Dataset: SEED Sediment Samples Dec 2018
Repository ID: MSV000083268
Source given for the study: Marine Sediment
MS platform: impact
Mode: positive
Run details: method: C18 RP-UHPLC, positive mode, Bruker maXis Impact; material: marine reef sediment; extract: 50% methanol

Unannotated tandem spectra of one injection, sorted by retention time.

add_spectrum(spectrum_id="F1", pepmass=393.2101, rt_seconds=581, MZ=[90.976, 149.023, 158.963, 184.889, 226.952, 391.200, 393.210], intensity=[98, 69, 117, 75, 106, 91, 999])

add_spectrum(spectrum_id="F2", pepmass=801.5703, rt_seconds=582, MZ=[801.570], intensity=[999])

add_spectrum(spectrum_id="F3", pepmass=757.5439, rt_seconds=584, MZ=[757.544], intensity=[999])

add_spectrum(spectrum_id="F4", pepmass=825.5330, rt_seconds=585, MZ=[158.964, 200.950, 216.922, 226.950, 352.897, 354.900, 420.885, 757.544, 758.546, 759.550, 760.551], intensity=[84, 37, 86, 182, 99, 35, 86, 999, 534, 149, 35])

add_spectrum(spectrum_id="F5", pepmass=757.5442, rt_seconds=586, MZ=[226.951, 757.544], intensity=[11, 999])

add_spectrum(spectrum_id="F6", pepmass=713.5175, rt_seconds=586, MZ=[713.518], intensity=[999])

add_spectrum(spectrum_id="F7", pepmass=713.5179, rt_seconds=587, MZ=[713.518], intensity=[999])

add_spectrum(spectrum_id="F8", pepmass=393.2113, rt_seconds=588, MZ=[90.977, 158.965, 184.888, 226.951, 391.204, 393.209], intensity=[83, 70, 74, 44, 52, 999])

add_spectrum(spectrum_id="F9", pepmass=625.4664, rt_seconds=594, MZ=[158.964, 216.921, 226.953, 393.972, 425.288, 477.987, 540.009, 541.010, 558.019, 622.029, 623.032, 625.466], intensity=[9, 8, 13, 8, 6, 8, 29, 8, 8, 210, 48, 999])

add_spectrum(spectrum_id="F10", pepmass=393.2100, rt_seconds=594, MZ=[90.976, 134.096, 158.965, 333.164, 391.189, 393.210], intensity=[42, 33, 101, 32, 58, 999])

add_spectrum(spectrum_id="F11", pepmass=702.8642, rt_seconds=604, MZ=[90.976, 158.964, 200.952, 216.925, 226.952, 227.954, 232.908, 294.862, 294.939, 336.928, 362.855, 362.923, 430.838, 430.913, 699.975], intensity=[70, 381, 150, 34, 999, 45, 31, 36, 57, 30, 49, 155, 31, 83, 44])

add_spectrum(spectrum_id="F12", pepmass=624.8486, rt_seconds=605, MZ=[216.923, 226.951, 393.969, 413.978, 477.990, 540.006, 558.017, 622.028, 623.031], intensity=[53, 72, 30, 35, 41, 110, 50, 999, 155])

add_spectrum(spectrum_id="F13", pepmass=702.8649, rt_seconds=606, MZ=[90.977, 158.964, 200.952, 216.923, 226.952, 294.939, 362.927, 430.910, 699.471], intensity=[75, 190, 63, 54, 999, 31, 133, 42, 38])

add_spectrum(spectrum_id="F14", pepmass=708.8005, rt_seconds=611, MZ=[90.976, 158.962, 174.951, 200.952, 216.924, 226.951, 232.911, 310.834, 310.926, 336.926, 352.904, 368.884, 378.908, 404.911, 436.874, 706.814, 707.166], intensity=[84, 101, 67, 999, 44, 236, 70, 54, 109, 208, 50, 119, 42, 56, 62, 50, 147])

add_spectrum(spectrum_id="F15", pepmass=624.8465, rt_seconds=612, MZ=[158.963, 216.922, 226.952, 477.989, 540.006, 622.028, 623.031], intensity=[35, 55, 71, 42, 110, 999, 145])

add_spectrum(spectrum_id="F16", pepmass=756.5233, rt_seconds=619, MZ=[90.976, 158.964, 200.951, 216.923, 218.922, 226.950, 227.953, 284.904, 294.943, 336.925, 352.895, 354.888, 362.927, 378.917, 420.885, 430.912, 712.387, 756.528], intensity=[62, 292, 188, 559, 58, 999, 42, 52, 50, 87, 264, 41, 102, 36, 194, 75, 45, 615])

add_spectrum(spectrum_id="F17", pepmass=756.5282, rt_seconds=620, MZ=[80.947, 90.978, 158.965, 174.955, 200.952, 216.922, 218.921, 226.950, 227.954, 284.909, 294.942, 336.926, 352.897, 362.925, 394.888, 420.884, 616.841, 712.372, 756.537], intensity=[39, 59, 294, 47, 105, 585, 130, 999, 46, 60, 90, 66, 268, 96, 41, 176, 39, 52, 238])

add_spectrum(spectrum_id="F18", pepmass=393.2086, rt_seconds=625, MZ=[90.977, 158.962, 226.950, 391.192, 393.209], intensity=[107, 79, 30, 53, 999])

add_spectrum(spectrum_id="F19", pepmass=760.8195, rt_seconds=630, MZ=[90.976, 158.963, 200.952, 216.922, 218.918, 226.951, 227.954, 284.914, 294.936, 336.920, 352.897, 354.892, 362.923, 420.885, 430.913, 488.875], intensity=[72, 188, 108, 459, 117, 999, 35, 32, 52, 38, 203, 46, 91, 121, 50, 35])

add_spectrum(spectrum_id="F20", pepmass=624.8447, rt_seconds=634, MZ=[90.977, 158.964, 216.923, 218.918, 226.951, 475.999, 477.992, 540.007, 558.015, 622.029, 623.033], intensity=[31, 82, 120, 52, 198, 36, 40, 139, 46, 999, 160])

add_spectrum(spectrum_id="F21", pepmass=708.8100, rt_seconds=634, MZ=[90.976, 158.965, 200.952, 216.925, 218.917, 226.951, 232.902, 336.926, 368.877, 457.252, 569.378, 570.387, 706.471, 707.163], intensity=[92, 158, 999, 138, 110, 378, 66, 384, 65, 54, 246, 168, 78, 99])

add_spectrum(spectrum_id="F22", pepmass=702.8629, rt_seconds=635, MZ=[90.977, 158.964, 200.951, 216.923, 226.951, 227.955, 294.938, 362.928], intensity=[52, 286, 67, 31, 999, 35, 39, 146])

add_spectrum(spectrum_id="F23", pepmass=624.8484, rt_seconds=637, MZ=[90.978, 158.964, 216.922, 226.951, 393.971, 477.989, 540.005, 622.029, 623.032], intensity=[34, 70, 124, 189, 37, 35, 112, 999, 187])

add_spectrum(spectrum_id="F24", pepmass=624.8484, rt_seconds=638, MZ=[158.964, 216.922, 218.920, 226.951, 393.969, 477.994, 540.009, 558.016, 622.029, 623.031], intensity=[77, 127, 44, 221, 31, 48, 111, 39, 999, 154])

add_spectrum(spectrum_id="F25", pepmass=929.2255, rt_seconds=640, MZ=[90.977, 158.964, 200.953, 216.923, 218.921, 226.950, 227.955, 294.939, 326.896, 336.926, 352.899, 362.924, 384.862, 394.888, 420.884, 422.885, 430.914, 472.905, 504.864, 556.878, 588.812, 590.823, 598.861, 624.843, 929.224], intensity=[51, 171, 83, 130, 28, 497, 25, 48, 22, 89, 110, 39, 22, 43, 113, 54, 55, 21, 21, 38, 21, 31, 29, 20, 999])

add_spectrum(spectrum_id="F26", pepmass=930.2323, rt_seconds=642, MZ=[80.949, 90.978, 158.963, 200.952, 216.923, 218.918, 226.950, 284.907, 294.939, 326.896, 336.925, 344.863, 352.896, 354.892, 362.925, 394.888, 396.880, 404.919, 420.885, 422.879, 430.914, 456.837, 464.870, 488.873, 498.847, 498.900, 514.887, 540.889, 558.851, 588.821, 930.224], intensity=[36, 104, 240, 276, 160, 53, 999, 40, 63, 40, 63, 37, 220, 34, 75, 64, 35, 40, 232, 70, 105, 39, 42, 66, 32, 37, 35, 41, 32, 35, 298])

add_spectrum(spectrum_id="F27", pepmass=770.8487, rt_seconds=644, MZ=[90.977, 158.963, 200.953, 216.923, 226.951, 228.953, 294.937, 362.926, 430.910], intensity=[36, 188, 65, 56, 999, 34, 92, 224, 131])

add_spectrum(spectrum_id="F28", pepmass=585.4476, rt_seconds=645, MZ=[80.948, 158.965, 200.954, 216.924, 218.917, 226.951, 243.940, 252.873, 310.836, 582.389, 582.903, 583.887, 585.450], intensity=[132, 963, 388, 502, 129, 750, 154, 148, 124, 114, 203, 155, 999])

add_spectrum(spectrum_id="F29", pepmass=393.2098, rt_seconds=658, MZ=[90.976, 158.966, 226.950, 391.195, 393.208], intensity=[106, 55, 48, 42, 999])

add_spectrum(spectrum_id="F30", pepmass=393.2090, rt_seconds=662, MZ=[90.977, 149.028, 158.964, 226.953, 391.193, 393.208], intensity=[139, 40, 64, 61, 68, 999])

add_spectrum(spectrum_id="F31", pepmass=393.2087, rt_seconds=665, MZ=[90.977, 158.965, 226.952, 393.209], intensity=[144, 73, 93, 999])

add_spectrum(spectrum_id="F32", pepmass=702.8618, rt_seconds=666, MZ=[90.977, 158.964, 200.952, 226.951, 227.954, 294.937, 362.924, 430.914], intensity=[58, 225, 37, 999, 34, 38, 140, 49])

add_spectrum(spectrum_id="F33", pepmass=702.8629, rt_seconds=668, MZ=[90.977, 158.963, 200.951, 226.951, 227.955, 294.937, 362.924, 430.909], intensity=[84, 197, 30, 999, 43, 81, 143, 47])

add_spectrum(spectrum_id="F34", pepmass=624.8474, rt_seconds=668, MZ=[90.977, 158.964, 216.922, 218.919, 226.950, 455.985, 477.987, 540.008, 622.028, 623.031], intensity=[38, 123, 149, 38, 223, 34, 33, 111, 999, 129])

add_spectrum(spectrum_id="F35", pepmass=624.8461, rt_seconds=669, MZ=[90.978, 158.964, 200.950, 216.922, 218.919, 226.950, 475.994, 477.993, 540.004, 558.020, 622.028, 623.032], intensity=[52, 129, 34, 138, 54, 272, 34, 51, 123, 47, 999, 167])

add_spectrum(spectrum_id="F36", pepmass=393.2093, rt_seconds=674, MZ=[90.977, 158.963, 226.952, 256.261, 391.197, 393.210], intensity=[72, 115, 59, 50, 87, 999])

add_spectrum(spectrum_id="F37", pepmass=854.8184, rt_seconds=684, MZ=[90.977, 158.964, 200.951, 216.923, 218.921, 226.951, 243.940, 294.936, 308.951, 310.928, 320.867, 336.925, 352.900, 362.926, 378.910, 430.912, 446.903, 447.905, 472.902, 498.914, 514.878, 582.877, 624.850], intensity=[66, 200, 160, 114, 49, 999, 49, 55, 45, 96, 35, 54, 79, 115, 113, 149, 94, 63, 35, 40, 39, 45, 34])

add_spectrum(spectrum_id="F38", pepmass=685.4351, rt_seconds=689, MZ=[158.963, 200.952, 206.891, 216.922, 218.920, 226.952, 227.954, 276.875, 284.908, 342.867, 352.901, 362.923, 559.520, 560.536, 685.435], intensity=[103, 72, 23, 216, 86, 184, 26, 22, 20, 34, 20, 20, 34, 19, 999])

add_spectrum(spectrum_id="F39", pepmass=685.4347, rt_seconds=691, MZ=[80.948, 90.977, 158.964, 200.954, 216.923, 218.918, 226.951, 336.925, 342.867, 410.861, 619.415, 685.436], intensity=[18, 41, 92, 54, 149, 87, 250, 43, 32, 32, 17, 999])

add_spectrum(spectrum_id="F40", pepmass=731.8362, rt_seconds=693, MZ=[90.976, 158.963, 200.952, 216.921, 218.915, 226.951, 227.953, 228.952, 294.936, 336.930, 362.926, 394.882, 420.892, 430.914, 687.439, 688.440], intensity=[48, 251, 122, 79, 47, 999, 50, 33, 43, 37, 131, 42, 46, 75, 85, 80])
